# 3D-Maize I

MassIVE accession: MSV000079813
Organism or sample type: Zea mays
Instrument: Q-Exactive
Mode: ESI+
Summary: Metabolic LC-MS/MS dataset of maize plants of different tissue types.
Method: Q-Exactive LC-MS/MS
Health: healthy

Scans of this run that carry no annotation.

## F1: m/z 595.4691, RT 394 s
strong (>30%): 317.1724
medium (5-30%): 318.1755 595.4680 317.1370

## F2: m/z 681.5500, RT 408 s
strong (>30%): 335.1826 615.4956
medium (5-30%): 681.5411 336.1862
weak (<5%): 93.0380 552.3431 91.0587 495.2726 615.4028 496.2766 81.0709 350.8021 386.6628 287.9534 77.0424 381.8098

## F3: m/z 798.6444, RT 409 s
strong (>30%): 262.2529
medium (5-30%): 263.2607 600.5727 81.0713 95.0870 121.1018 151.0773 601.5888 93.0714 191.1095 109.1026 280.2689 135.1185 133.1030 618.5925 107.0871 119.0870 250.2554 262.2277
weak (<5%): 599.4855 245.2309 619.5892

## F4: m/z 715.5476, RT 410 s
strong (>30%): 715.5470
medium (5-30%): 371.2553 683.5190 459.3096 684.5372 372.2629 460.3130
weak (<5%): 333.2074 427.2905 81.0710 313.2753 95.0869 401.1943 679.5650 125.1543 466.8904 266.0715 474.8875 90.9783 192.8560

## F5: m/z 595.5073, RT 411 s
strong (>30%): 317.2086 595.5084 318.2125
medium (5-30%): 299.1980
weak (<5%): 81.0711 300.2055 83.0864 303.1411 407.8481 91.0284 165.0919 168.8555 538.2219 293.2749 95.0865

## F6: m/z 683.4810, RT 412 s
strong (>30%): 615.4957 616.4984
medium (5-30%): 359.0283 91.0578 90.9773 429.0887 239.0990 617.5173 299.0677 285.0146 225.0463 167.0582 360.0351
weak (<5%): 355.0740 615.4033 430.0962 95.0866 343.0018 335.1879 149.0461 419.0009 336.1903

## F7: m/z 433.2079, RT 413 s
strong (>30%): 155.0702
medium (5-30%): 433.2064 173.0809 217.1106 162.9998 111.0455 156.0758 389.1865
weak (<5%): 83.0866 87.0454 230.9882 83.0502 127.0771 149.0248 90.9779 144.1837 217.0918 93.0710 77.9816 95.0869

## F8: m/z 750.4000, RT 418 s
strong (>30%): 709.3799 710.3819 711.3790
medium (5-30%): 693.3630 694.3701
weak (<5%): 653.3263 95.0865 247.2097 228.7858 267.8933 186.2159 437.3557 566.4074 94.8733

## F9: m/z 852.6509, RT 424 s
strong (>30%): 852.6522
medium (5-30%): 627.4937 628.5115
weak (<5%): 143.8817 392.9697 236.9119 656.7184 501.3268 324.6863 81.0707 189.8656 406.0224 722.3524 376.1625 186.9710 205.2563

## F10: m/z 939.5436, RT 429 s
strong (>30%): 629.2248 661.2506 630.2261 556.1952 557.1983 662.2546
medium (5-30%): 631.2396 663.2527 569.2187 597.2078 497.1890 524.1791 581.9886 810.5410
weak (<5%): 644.2534 465.6512 80.9919 95.0873 173.1839 262.7727

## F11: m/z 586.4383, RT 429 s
strong (>30%): 474.3134 418.2501 530.3755 475.3166 362.1875
medium (5-30%): 306.1248 531.3797 586.4362 419.2534 363.1912
weak (<5%): 474.2486 476.3309 307.1330 250.0661 226.1028 532.3896 282.1658 324.2138

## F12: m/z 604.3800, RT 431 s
strong (>30%): 177.1274 263.1640 207.1047 87.0447
medium (5-30%): 121.0666 264.1702 208.1077 163.0763 178.1328 219.1404 475.2357 395.7909 383.7005 226.9516
weak (<5%): 251.1102 295.7785 148.9826 151.1130
